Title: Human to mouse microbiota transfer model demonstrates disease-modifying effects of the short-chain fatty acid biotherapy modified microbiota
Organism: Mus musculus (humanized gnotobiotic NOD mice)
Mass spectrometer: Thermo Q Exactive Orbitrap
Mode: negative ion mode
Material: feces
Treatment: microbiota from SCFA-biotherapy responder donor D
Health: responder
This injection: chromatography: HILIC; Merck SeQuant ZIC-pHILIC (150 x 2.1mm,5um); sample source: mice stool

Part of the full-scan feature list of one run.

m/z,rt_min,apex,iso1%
297.1461,5.88,1.3e6,-
395.0979,5.88,1.3e6,23
393.1662,5.88,1.1e6,-
254.1026,5.88,8.8e5,-
378.1186,5.88,8.2e5,-
367.1503,5.88,7.9e5,-
265.1443,5.88,7.1e5,-
243.1599,5.88,6.8e5,-
261.1351,5.88,6.2e5,-
133.0582,5.88,5.9e5,-
285.1127,5.88,5.4e5,-
184.0978,5.88,4.9e5,-
421.1599,5.88,4.9e5,-
172.0979,5.88,4.5e5,-
193.0512,5.88,4.4e5,-
273.1464,5.88,4.4e5,-
139.0399,5.88,4.2e5,-
201.0767,5.88,4.1e5,-
357.1670,5.88,3.9e5,-
270.1443,5.88,3.5e5,-
223.1084,5.88,3.3e5,-
162.0230,5.88,3.2e5,-
329.1826,5.88,3.0e5,-
349.2016,5.89,9.1e5,-
102.0640,5.89,7.5e5,-
280.0823,5.89,4.7e5,-
259.1184,5.89,4.7e5,-
322.0929,5.89,4.1e5,-
227.1390,5.89,4.0e5,-
533.2607,5.89,2.9e5,-
361.2230,5.91,1.8e6,24
293.1507,5.91,1.6e6,-
389.1915,5.91,1.0e6,-
215.1400,5.91,1.0e6,-
143.0713,5.91,7.8e5,-
245.1141,5.91,4.7e5,-
301.1647,5.91,4.1e5,-
335.1249,5.91,4.0e5,-
299.0738,5.91,4.0e5,-
517.3164,5.92,1.7e6,35
127.0763,5.92,3.7e5,-
233.0928,5.92,3.3e5,-
275.0781,5.92,3.2e5,-
259.1564,5.94,4.1e5,-
598.1481,5.94,3.8e5,-
201.1243,5.95,2.5e6,-
284.1256,5.95,1.0e6,-
355.1024,5.97,3.3e5,-
340.1031,5.97,2.9e5,-
231.1347,5.98,1.8e6,-
304.5711,5.98,3.5e5,-
279.1354,5.98,3.1e5,-
304.1335,6.00,2.2e6,9
347.1353,6.01,8.3e5,-
169.0505,6.01,5.4e5,-
365.1350,6.01,4.3e5,-
268.0822,6.03,6.4e5,-
226.0718,6.05,5.8e5,-
188.0351,6.05,4.9e5,-
236.0562,6.06,1.3e6,-
170.0822,6.06,4.3e5,-
137.0607,6.06,3.6e5,-
189.0767,6.09,5.8e5,-
241.0830,6.12,1.1e6,-
259.1300,6.12,9.1e5,-
211.0612,6.12,5.5e5,-
283.1552,6.12,3.8e5,-
132.0746,6.12,3.4e5,-
285.1122,6.12,3.3e5,-
350.1239,6.12,3.2e5,-
155.0349,6.12,3.1e5,-
121.0294,6.14,2.1e6,10
187.0611,6.14,1.1e6,-
203.0561,6.14,7.2e5,-
263.0704,6.14,6.0e5,-
164.0353,6.14,5.3e5,-
363.1798,6.14,3.6e5,-
315.1237,6.15,2.8e6,23
269.0463,6.15,1.2e6,-
237.0405,6.15,9.6e5,-
137.0242,6.15,4.6e5,-
165.9789,6.15,4.1e5,-
167.0348,6.15,4.0e5,-
242.0665,6.15,3.2e5,-
328.1520,6.15,2.9e5,-
186.0770,6.17,1.1e6,-
287.0774,6.17,9.8e5,-
181.0504,6.17,5.7e5,-
141.0556,6.17,3.5e5,-
219.1236,6.17,3.4e5,-
247.1194,6.18,8.4e5,-
173.0453,6.18,5.2e5,-
125.8997,6.18,3.8e5,-
116.0715,6.18,3.2e5,-
245.0669,6.20,8.9e5,-
225.0405,6.20,3.7e5,-
199.0611,6.21,8.2e5,-
353.0489,6.21,6.5e5,-
209.0454,6.21,5.0e5,-
318.1667,6.21,4.1e5,-
254.0540,6.23,3.1e6,-
221.0454,6.23,9.3e5,-
291.0485,6.23,8.4e5,-
217.0717,6.23,5.5e5,-
305.0436,6.23,5.0e5,-
235.0279,6.23,4.2e5,-
123.0450,6.23,4.1e5,-
188.0927,6.23,3.8e5,-
268.0329,6.23,3.5e5,-
416.1905,6.24,3.0e5,-
184.0613,6.26,1.3e6,11
125.0355,6.30,2.0e6,-
288.0877,6.32,2.9e5,-
176.0389,6.33,6.7e5,-
156.0665,6.52,5.8e5,-
108.9961,6.55,4.4e5,-
144.0665,6.58,3.4e5,-
94.9805,6.59,1.4e6,-
144.9753,6.67,1.2e6,-
100.9855,6.85,2.7e6,-
122.9674,6.96,7.3e5,-
184.9678,7.04,5.1e5,-
228.9316,7.07,3.6e5,-
166.9572,7.19,4.7e5,-
188.9392,7.21,7.6e5,-
94.9805,7.25,1.6e6,-
135.9708,7.28,1.9e6,-
94.9804,7.31,1.6e6,-
331.2488,7.38,3.1e5,-
284.2676,7.38,2.9e5,-
283.6385,7.41,5.2e5,-
291.1376,7.41,4.7e5,-
283.1408,7.42,2.2e6,-
227.2014,7.42,1.5e6,19
515.1216,7.42,3.1e5,-
199.1702,7.44,3.9e5,-
94.9805,7.45,1.7e6,-
143.1076,7.45,7.1e5,-
217.1192,7.45,4.7e5,-
88.0484,7.45,3.8e5,-
299.0558,7.47,4.1e5,-
132.0565,7.48,8.5e5,-
147.0669,7.48,4.7e5,-
150.0671,7.48,4.6e5,-
221.1545,7.48,3.5e5,-
150.9891,7.48,3.3e5,-
187.0247,7.48,3.2e5,-
460.2434,7.48,3.1e5,-
485.3265,7.50,1.6e6,-
476.2773,7.50,3.0e5,-
450.2622,7.51,3.9e5,-
478.2927,7.51,3.3e5,-
514.3267,7.53,3.0e6,30
496.2673,7.53,5.6e5,-
489.3006,7.53,4.7e5,-
741.4970,7.53,3.2e5,-
487.3058,7.54,1.9e6,-
109.0405,7.54,8.4e5,-
551.2373,7.54,7.4e5,-
163.0622,7.54,4.7e5,-
246.0757,7.54,3.8e5,-
130.9310,7.54,3.0e5,-
114.9361,7.56,3.0e6,-
293.1756,7.56,2.8e6,20
323.1242,7.56,2.6e6,-
116.9343,7.56,1.3e6,-
155.1076,7.56,1.2e6,18
482.2521,7.56,1.2e6,-
297.1267,7.56,1.1e6,-
336.0723,7.56,5.8e5,-
227.0712,7.56,4.7e5,-
157.0509,7.56,4.6e5,-
272.0927,7.57,9.1e5,-
385.2341,7.57,8.9e5,-
91.0219,7.57,7.1e5,-
209.0120,7.57,5.8e5,-
292.9975,7.57,5.4e5,-
237.0404,7.59,3.1e6,-
281.6319,7.59,1.8e6,-
281.1298,7.59,1.8e6,-
455.1016,7.59,1.4e6,-
154.0872,7.59,1.3e6,-
330.1347,7.59,8.7e5,-
403.2476,7.59,8.0e5,-
243.1242,7.59,8.0e5,-
619.2985,7.59,7.8e5,-
373.1672,7.59,7.2e5,-
171.1025,7.60,2.8e6,-
377.1966,7.60,2.5e6,-
294.1492,7.60,2.3e6,-
234.1093,7.60,2.2e6,-
425.2896,7.60,1.8e6,-
649.3451,7.60,1.7e6,-
256.0647,7.60,1.5e6,-
494.6962,7.60,1.4e6,-
289.1115,7.60,1.2e6,-
190.0176,7.60,1.2e6,-
393.2275,7.60,8.8e5,-
473.3275,7.60,7.2e5,-
195.0329,7.62,2.5e6,-
